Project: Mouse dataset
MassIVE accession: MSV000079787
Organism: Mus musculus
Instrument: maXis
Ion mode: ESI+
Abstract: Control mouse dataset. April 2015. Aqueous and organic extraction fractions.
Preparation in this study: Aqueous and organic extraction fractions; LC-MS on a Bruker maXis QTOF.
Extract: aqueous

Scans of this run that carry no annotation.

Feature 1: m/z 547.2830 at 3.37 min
173.1272:100
201.1226:61
199.1040:26
120.0781:24
435.2488:23
102.0530:20
158.0414:19
545.2415:19
369.1974:19
444.2144:18
198.1212:17
342.1274:17
143.1207:16
229.1235:16

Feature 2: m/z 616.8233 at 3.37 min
540.0030:100
169.0982:79
217.1329:75
136.0751:70
129.1034:69
245.1259:67
345.1900:66
444.2619:57
171.1463:55
316.1426:54
230.1400:53
187.1083:53
217.0837:52
226.1199:49

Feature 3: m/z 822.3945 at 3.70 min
407.1883:100
822.3934:28
408.1927:26
302.1480:26
253.1171:24
311.1704:18
494.2225:18
353.1737:17
398.2009:16
717.3489:16
242.1098:13
718.3667:13
155.0785:12
390.1838:12

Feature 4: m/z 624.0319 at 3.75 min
622.0286:100
540.0048:15
477.9883:6
558.0163:6
624.0320:3
393.9686:3
475.9921:3
455.9869:3
413.9760:2
415.9697:2

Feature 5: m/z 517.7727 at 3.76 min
155.0816:100
127.0863:59
110.0724:38
217.0808:33
226.1507:32
255.1470:28
266.1566:28
159.1095:28
183.1500:27
181.0599:27
227.1549:26
120.0791:24
156.0778:23
436.2934:22

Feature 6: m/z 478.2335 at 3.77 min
129.1019:100
215.1354:42
197.1257:40
120.0808:35
213.0835:30
244.1302:28
391.1844:26
240.1333:24
204.1300:23
169.1285:22
110.0676:22
226.1161:22
351.1449:21
264.0855:21

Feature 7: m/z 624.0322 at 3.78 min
622.0283:100
540.0045:12
477.9874:5
558.0145:5
393.9684:3
475.9923:3
455.9854:3
413.9741:2
624.0331:2
415.9729:2
541.0067:2

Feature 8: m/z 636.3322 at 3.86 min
443.2584:100
259.1005:96
636.3333:77
330.1748:65
129.1001:62
471.2534:54
453.2432:45
273.1554:44
186.1197:43
171.1130:40
425.2458:38
215.1378:37
256.1277:36
396.2110:35

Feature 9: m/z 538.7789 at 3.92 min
129.1023:100
187.1419:45
240.1340:41
215.1362:39
110.0697:35
214.1164:28
335.1724:22
213.0867:21
244.1351:20
147.1145:19
104.0533:19
255.1429:19
159.1090:18
272.1302:17

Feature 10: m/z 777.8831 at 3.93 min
316.1114:100
227.0633:40
245.0735:35
388.1474:28
187.0726:27
298.1026:26
387.1536:25
171.0767:24
129.1031:22
288.1258:21
341.1460:20
333.1473:20
143.0844:19
591.2117:19

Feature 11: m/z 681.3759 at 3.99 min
622.0278:100
466.2623:23
358.2204:17
435.2388:15
136.0737:14
129.1015:13
185.0908:13
223.1061:13
330.1624:13
229.1490:13
386.7122:13
244.1311:13
558.0345:12
120.0813:11

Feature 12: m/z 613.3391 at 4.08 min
136.0754:100
212.1019:80
567.3014:67
189.1219:67
585.3179:57
120.0804:55
586.3188:52
258.1054:50
268.1600:50
470.2941:49
245.1306:49
229.1193:48
483.1794:47
186.1328:46
